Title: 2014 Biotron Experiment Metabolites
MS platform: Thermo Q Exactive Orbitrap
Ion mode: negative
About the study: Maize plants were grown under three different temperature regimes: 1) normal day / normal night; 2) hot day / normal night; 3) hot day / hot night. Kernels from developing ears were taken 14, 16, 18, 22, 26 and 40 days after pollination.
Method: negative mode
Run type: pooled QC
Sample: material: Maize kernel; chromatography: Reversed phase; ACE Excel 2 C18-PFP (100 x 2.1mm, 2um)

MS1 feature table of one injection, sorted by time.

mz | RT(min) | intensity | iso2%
233.103 | 8.00 | 4.3e4 | -
120.996 | 8.01 | 4.3e4 | -
264.004 | 8.02 | 9.2e4 | -
410.008 | 8.02 | 7.7e4 | -
304.023 | 8.02 | 4.9e4 | -
403.991 | 8.02 | 4.4e4 | -
435.080 | 8.02 | 3.8e4 | -
342.021 | 8.02 | 2.7e5 | -
296.015 | 8.02 | 2.0e5 | -
359.170 | 8.02 | 7.7e4 | -
336.003 | 8.02 | 6.8e4 | -
162.056 | 8.02 | 6.7e4 | -
242.022 | 8.02 | 5.0e4 | -
326.004 | 8.02 | 4.7e4 | -
96.960 | 8.03 | 1.8e5 | -
364.003 | 8.03 | 8.8e4 | -
289.998 | 8.03 | 8.4e4 | -
305.971 | 8.03 | 5.3e4 | -
331.991 | 8.03 | 4.8e4 | -
228.028 | 8.03 | 4.6e4 | -
357.985 | 8.03 | 5.4e4 | -
191.932 | 8.03 | 3.9e4 | -
431.191 | 8.04 | 3.5e4 | -
208.050 | 8.04 | 3.3e4 | -
137.024 | 8.05 | 2.2e5 | -
75.008 | 8.06 | 9.4e4 | -
126.979 | 8.07 | 1.6e5 | -
96.960 | 8.08 | 2.0e5 | -
157.050 | 8.08 | 1.7e5 | -
146.961 | 8.09 | 1.6e5 | -
254.926 | 8.09 | 1.2e5 | -
199.058 | 8.09 | 5.9e4 | -
112.972 | 8.09 | 4.3e4 | -
194.966 | 8.09 | 3.9e4 | -
131.071 | 8.10 | 2.2e5 | -
112.982 | 8.10 | 8.1e4 | -
227.129 | 8.10 | 5.9e4 | -
189.889 | 8.10 | 3.6e4 | -
435.090 | 8.11 | 1.7e5 | -
140.986 | 8.11 | 4.1e4 | -
327.108 | 8.12 | 6.9e4 | -
457.072 | 8.12 | 4.9e4 | -
113.018 | 8.12 | 4.1e4 | -
440.889 | 8.13 | 4.3e4 | -
634.115 | 8.15 | 5.0e4 | -
636.063 | 8.15 | 4.1e4 | -
415.160 | 8.15 | 3.5e5 | -
572.114 | 8.15 | 1.2e5 | 32
644.115 | 8.15 | 1.1e5 | -
483.148 | 8.15 | 7.8e4 | -
536.137 | 8.15 | 7.6e4 | -
531.147 | 8.15 | 6.4e4 | -
568.076 | 8.15 | 6.2e4 | -
718.119 | 8.15 | 5.6e4 | -
566.129 | 8.16 | 1.3e5 | -
640.104 | 8.16 | 5.0e4 | -
165.019 | 8.16 | 2.0e5 | -
397.114 | 8.16 | 8.0e4 | -
352.103 | 8.17 | 1.7e5 | -
470.157 | 8.17 | 1.1e5 | -
420.092 | 8.17 | 4.5e4 | -
552.183 | 8.17 | 3.4e4 | -
132.868 | 8.17 | 4.2e5 | -
204.956 | 8.17 | 8.6e4 | -
498.162 | 8.17 | 6.4e4 | -
146.961 | 8.18 | 1.4e5 | -
173.926 | 8.18 | 4.2e4 | -
534.138 | 8.19 | 8.8e4 | -
243.947 | 8.19 | 7.8e4 | -
602.125 | 8.19 | 3.5e4 | -
680.141 | 8.19 | 1.4e5 | 10
351.129 | 8.19 | 1.2e5 | -
748.129 | 8.19 | 3.4e4 | -
93.007 | 8.20 | 1.0e5 | -
176.960 | 8.20 | 6.8e4 | -
356.099 | 8.20 | 2.6e5 | -
372.085 | 8.20 | 2.3e5 | 31
174.056 | 8.20 | 1.2e5 | -
424.085 | 8.21 | 4.3e4 | -
281.139 | 8.21 | 3.7e4 | -
203.092 | 8.21 | 3.5e4 | -
112.972 | 8.22 | 5.8e4 | -
136.863 | 8.23 | 1.3e5 | -
518.089 | 8.23 | 5.0e4 | -
434.086 | 8.23 | 4.6e4 | -
146.961 | 8.24 | 1.6e5 | -
448.109 | 8.24 | 7.5e4 | -
402.103 | 8.24 | 4.3e4 | -
470.092 | 8.24 | 3.6e4 | -
355.103 | 8.24 | 1.2e5 | -
89.024 | 8.26 | 1.4e5 | -
113.017 | 8.27 | 4.3e4 | -
453.101 | 8.27 | 2.0e5 | 6
91.026 | 8.27 | 3.3e4 | -
408.069 | 8.29 | 1.3e5 | 34
375.127 | 8.29 | 1.0e5 | -
430.051 | 8.29 | 5.2e4 | -
570.039 | 8.29 | 5.2e4 | -
470.071 | 8.29 | 4.4e4 | -
508.068 | 8.30 | 2.9e5 | 5
